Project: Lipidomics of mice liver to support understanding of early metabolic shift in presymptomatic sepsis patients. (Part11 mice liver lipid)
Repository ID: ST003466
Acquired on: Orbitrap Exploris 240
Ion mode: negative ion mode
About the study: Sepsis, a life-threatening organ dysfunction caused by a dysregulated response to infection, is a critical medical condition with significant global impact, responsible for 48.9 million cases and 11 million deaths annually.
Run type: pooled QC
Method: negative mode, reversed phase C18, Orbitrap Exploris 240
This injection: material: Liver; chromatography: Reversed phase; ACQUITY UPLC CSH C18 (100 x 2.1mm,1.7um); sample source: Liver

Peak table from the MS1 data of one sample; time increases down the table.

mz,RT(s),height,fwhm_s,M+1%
247.963,39,2.6e5,4,-
459.998,39,2.5e5,3,-
325.017,39,2.5e5,4,16
291.903,39,2.4e5,3,-
309.963,39,2.3e5,4,-
431.045,39,2.0e5,3,-
367.900,39,2.0e5,4,-
253.015,39,2.0e5,4,-
301.931,39,2.0e5,4,-
241.039,39,1.8e5,4,-
291.070,41,9.2e5,3,16
319.080,41,6.0e5,3,12
329.085,41,2.1e5,4,-
490.993,41,5.7e5,8,-
533.312,41,2.8e5,5,33
461.019,41,2.1e5,8,-
413.974,42,6.7e5,4,24
403.946,43,1.4e6,3,28
300.963,43,6.3e5,3,-
302.961,43,4.6e5,3,-
323.969,43,2.5e5,3,-
298.047,44,7.3e5,5,-
299.043,44,6.0e5,5,-
420.250,44,3.1e5,3,35
315.058,45,7.5e5,3,21
288.936,45,5.5e5,27,22
493.242,45,5.1e5,8,38
529.166,45,4.6e5,3,-
433.964,45,4.1e5,3,-
351.034,45,4.1e5,4,26
677.221,45,3.2e5,3,-
374.244,45,3.1e5,3,-
384.949,45,3.0e5,3,-
373.045,45,2.3e5,3,-
576.037,45,2.1e5,5,-
203.074,45,2.1e5,3,-
429.050,45,1.9e5,3,-
486.881,45,1.8e5,12,-
378.951,45,1.7e5,3,-
310.870,45,1.6e5,20,-
